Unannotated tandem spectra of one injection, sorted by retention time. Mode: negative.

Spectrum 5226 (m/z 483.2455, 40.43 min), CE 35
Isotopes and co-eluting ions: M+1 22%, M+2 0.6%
197.1922 8
241.1464 100

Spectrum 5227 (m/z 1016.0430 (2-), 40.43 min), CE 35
771.4540 100
772.5967 23
787.4216 28
912.8009 20
995.3499 29
998.8206 39
1145.6206 25
1226.6870 32
1242.6008 97
1243.6833 51

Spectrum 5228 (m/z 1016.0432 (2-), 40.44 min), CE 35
643.3963 15
771.4681 96
787.4398 21
912.7732 21
995.2620 32
998.4845 19
1145.5195 24
1226.6605 32
1242.6445 100
1243.7056 29

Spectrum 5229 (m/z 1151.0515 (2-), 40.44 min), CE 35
983.7594 100
1005.8127 29
1046.2709 7
1120.3250 12
1129.2555 7

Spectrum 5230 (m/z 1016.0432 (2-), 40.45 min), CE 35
771.5079 100
772.5369 42
787.4952 28
995.4868 38
999.4282 34
1145.6503 25
1226.7610 26
1242.6449 98
1243.6362 72
1244.6597 30

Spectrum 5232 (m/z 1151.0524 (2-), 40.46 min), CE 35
983.7312 100
1005.6906 26
1046.1736 5
1107.0558 3
1120.2550 11
1129.0461 4

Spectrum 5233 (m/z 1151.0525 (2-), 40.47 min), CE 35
983.5580 100
1005.5724 23
1046.1199 4
1107.1400 3
1120.1656 10
1129.1271 6
1676.8434 4
1996.0389 9

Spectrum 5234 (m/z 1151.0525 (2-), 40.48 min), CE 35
983.8075 100
984.6261 12
1005.5077 16
1006.1533 20
1107.2035 3
1120.3694 9
1128.9617 4
1129.6017 7
1677.0851 3

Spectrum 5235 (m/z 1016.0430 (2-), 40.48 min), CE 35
771.4800 95
772.5328 58
787.5063 29
995.4374 37
999.3542 33
1226.6484 36
1227.7018 27
1242.6586 99
1243.6292 100
1244.6719 34

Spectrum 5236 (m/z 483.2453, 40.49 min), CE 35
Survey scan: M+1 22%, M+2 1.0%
197.1543 4
198.2474 4
241.1277 100
242.1154 97

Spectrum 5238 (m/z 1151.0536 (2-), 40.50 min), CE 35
983.7314 100
1005.7407 30
1046.2659 5
1107.4050 4
1120.0562 5
1120.6595 7
1129.6897 5
1994.9465 6

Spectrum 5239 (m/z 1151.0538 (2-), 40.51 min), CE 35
983.5514 100
1005.5126 26
1045.9452 3
1107.1212 4
1120.0488 12
1129.0533 6
1676.7600 3

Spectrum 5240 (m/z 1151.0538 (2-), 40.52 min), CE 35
983.8442 100
984.6992 11
1005.7601 28
1006.6592 5
1046.2742 5
1120.3218 7
1129.1091 4
1129.8359 4

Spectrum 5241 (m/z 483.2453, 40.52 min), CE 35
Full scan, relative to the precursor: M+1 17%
197.1109 6
198.0854 6
241.1463 100
242.1115 72

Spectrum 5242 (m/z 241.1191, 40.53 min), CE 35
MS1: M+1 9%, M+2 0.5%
162.0843 12
197.1275 100
198.1110 34

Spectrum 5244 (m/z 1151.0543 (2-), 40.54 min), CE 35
983.5874 100
1005.5547 31
1046.0566 4
1107.1951 4
1120.0259 9
1129.0765 6
1676.8165 3
1990.7753 18

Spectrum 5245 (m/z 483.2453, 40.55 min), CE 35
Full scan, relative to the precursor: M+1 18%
197.0415 6
198.1219 4
241.1361 100
242.1090 74
440.2657 4

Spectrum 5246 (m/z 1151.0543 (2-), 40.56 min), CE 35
983.8159 100
984.6309 12
1005.7747 35
1046.2806 3
1107.3213 4
1120.0057 3
1120.6719 4
1128.9724 3
1129.5894 4
1992.6095 6

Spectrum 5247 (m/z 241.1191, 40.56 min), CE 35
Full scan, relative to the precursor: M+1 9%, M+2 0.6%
162.1013 11
197.1569 100
198.1145 40

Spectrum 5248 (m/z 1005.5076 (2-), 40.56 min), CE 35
983.7820 100

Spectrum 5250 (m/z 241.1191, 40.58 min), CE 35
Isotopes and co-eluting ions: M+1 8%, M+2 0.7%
162.0435 9
197.1203 100
198.1155 43

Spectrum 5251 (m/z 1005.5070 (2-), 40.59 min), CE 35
983.5441 100

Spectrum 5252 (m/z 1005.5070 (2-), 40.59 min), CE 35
983.7601 100

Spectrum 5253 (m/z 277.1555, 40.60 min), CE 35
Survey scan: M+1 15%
129.9893 100
141.0051 71
216.0685 14
241.1682 5
259.1121 6
260.1383 6

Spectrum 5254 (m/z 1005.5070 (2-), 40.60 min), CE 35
983.8948 100
984.5828 24

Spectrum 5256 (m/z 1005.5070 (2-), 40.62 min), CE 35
983.7534 100

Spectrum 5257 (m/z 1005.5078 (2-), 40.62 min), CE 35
983.5378 100

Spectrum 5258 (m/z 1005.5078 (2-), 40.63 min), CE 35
983.9169 100

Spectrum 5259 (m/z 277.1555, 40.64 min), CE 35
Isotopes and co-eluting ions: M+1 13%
129.9957 100
141.0349 73
216.1542 17
233.2403 3
241.1314 8
259.1876 4
260.2034 6

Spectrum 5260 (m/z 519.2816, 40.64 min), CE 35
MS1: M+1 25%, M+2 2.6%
197.0586 10
241.1716 100

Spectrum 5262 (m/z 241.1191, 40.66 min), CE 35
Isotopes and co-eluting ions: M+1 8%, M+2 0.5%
197.1031 100

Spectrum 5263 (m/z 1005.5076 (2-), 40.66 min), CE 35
983.5786 100

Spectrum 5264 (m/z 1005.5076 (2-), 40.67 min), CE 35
983.9421 100

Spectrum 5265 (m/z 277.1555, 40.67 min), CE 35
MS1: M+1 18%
90.9883 3
130.0083 100
141.0957 62
163.8709 3
216.0660 16
233.1764 4
241.1027 4
259.1484 4
260.2470 6

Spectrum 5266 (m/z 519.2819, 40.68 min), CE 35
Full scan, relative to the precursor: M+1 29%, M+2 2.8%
197.0974 7
241.1873 100
277.1626 3

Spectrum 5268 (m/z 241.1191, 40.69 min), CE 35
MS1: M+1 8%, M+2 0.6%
197.0710 100

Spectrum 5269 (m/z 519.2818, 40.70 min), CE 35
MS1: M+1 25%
197.1682 10
241.0962 100
277.1852 3

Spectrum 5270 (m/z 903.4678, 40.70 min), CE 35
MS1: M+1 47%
626.4440 7
643.4446 19
771.4701 100
789.5275 7
861.5745 7
867.4865 7
868.5201 9
884.7965 7
885.6031 30
886.5612 31

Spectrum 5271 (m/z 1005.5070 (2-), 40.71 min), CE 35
983.7990 3
984.5037 100

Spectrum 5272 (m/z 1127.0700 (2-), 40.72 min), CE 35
1008.0112 8
1053.9738 5
1080.6204 5
1095.4257 22
1096.2881 4
1104.6317 100
1108.4197 11
1109.1168 5
1112.1946 4
1965.0326 29

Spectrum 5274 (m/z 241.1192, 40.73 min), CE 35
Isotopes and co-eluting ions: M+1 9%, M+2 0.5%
197.0817 100

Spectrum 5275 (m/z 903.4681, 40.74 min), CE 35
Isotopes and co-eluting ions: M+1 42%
626.5480 8
643.4663 18
660.6021 7
771.5001 100
789.5239 6
867.4786 9
868.5154 7
884.6182 6
885.4997 31
886.4953 29

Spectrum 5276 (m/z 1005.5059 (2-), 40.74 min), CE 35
984.2300 100
985.0677 5

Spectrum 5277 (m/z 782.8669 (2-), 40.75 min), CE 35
750.2957 26
751.9461 23
756.7325 18
759.2182 62
762.0506 16
765.3135 100
766.0036 32
768.0272 37
774.0655 16
1291.6241 29

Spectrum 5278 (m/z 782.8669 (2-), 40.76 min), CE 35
750.6047 28
751.9733 28
752.6404 24
759.2011 77
765.3110 100
766.0601 77
767.9426 26
768.5602 39
774.1188 43
1291.6112 26

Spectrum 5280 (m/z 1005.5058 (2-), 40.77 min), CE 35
984.3602 100

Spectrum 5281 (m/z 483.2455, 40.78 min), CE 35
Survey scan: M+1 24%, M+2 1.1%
197.1133 6
241.1500 100

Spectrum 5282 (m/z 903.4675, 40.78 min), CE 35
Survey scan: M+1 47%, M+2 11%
626.3388 8
643.4007 17
660.4225 7
771.4965 100
789.5554 10
867.5217 14
868.5334 8
884.4519 13
885.5018 37
886.5891 28

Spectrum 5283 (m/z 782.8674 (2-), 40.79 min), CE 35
675.9034 9
750.3240 19
752.1339 28
756.4670 14
759.1208 60
764.9221 31
765.6769 100
768.1530 39
1150.5653 11
1291.5289 22

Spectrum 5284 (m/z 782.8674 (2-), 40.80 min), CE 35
676.2194 19
750.2340 34
752.1694 25
756.6675 24
759.1643 73
765.3133 100
766.1789 51
768.1149 48
774.1232 49
1291.5482 21

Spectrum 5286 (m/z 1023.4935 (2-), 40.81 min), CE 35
474.4659 23
518.3585 84
877.9298 100
957.6561 24
989.4213 54
993.3372 24
1371.6659 31
1739.7268 24
1983.1443 93
1993.6610 30

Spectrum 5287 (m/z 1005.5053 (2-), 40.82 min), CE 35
984.7185 100

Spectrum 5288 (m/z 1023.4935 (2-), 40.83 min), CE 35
363.9801 22
493.2951 35
518.2979 100
667.2255 34
676.5262 62
755.4091 34
762.5881 47
773.5803 44
869.6765 60
1006.5829 30

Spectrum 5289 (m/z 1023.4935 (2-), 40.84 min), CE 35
723.0603 41
877.4490 100
882.3561 36
957.4528 29
979.4733 42
1001.3859 28
1005.7444 36
1007.8699 34
1013.7717 68
1755.8538 50

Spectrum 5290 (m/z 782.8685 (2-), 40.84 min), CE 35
575.0118 16
709.9647 17
750.2224 26
752.2157 22
759.1531 54
764.9233 39
765.6562 100
768.0321 38
774.0710 16
1291.5021 21

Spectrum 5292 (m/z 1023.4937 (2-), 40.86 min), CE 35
364.2747 19
518.4102 100
607.5280 15
676.3459 21
755.4130 19
762.6309 54
773.3857 27
869.5023 55
877.9938 19
1006.5525 16

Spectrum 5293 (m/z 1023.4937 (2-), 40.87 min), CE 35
772.7550 25
850.9224 44
877.3546 57
925.5804 31
957.6941 64
989.5197 41
997.0398 46
1001.0562 71
1005.2006 100
1755.7706 33

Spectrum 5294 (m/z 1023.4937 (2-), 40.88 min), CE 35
518.4299 100
607.4878 24
659.4194 16
755.4595 16
762.4986 66
773.3774 30
869.4451 45
887.7074 24
962.4752 14
1006.5405 20

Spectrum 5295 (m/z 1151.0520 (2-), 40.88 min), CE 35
983.5365 100
984.1696 56
1005.7378 65
1046.1519 6
1120.0471 14
1120.8032 6
1129.0928 11
1676.6765 5
1801.7594 4
1990.7429 12

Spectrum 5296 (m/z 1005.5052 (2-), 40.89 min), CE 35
984.7900 100

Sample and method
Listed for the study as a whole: food metagenome, blank sample
MS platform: LTQ-FT (Thermo Fisher Scientific)
This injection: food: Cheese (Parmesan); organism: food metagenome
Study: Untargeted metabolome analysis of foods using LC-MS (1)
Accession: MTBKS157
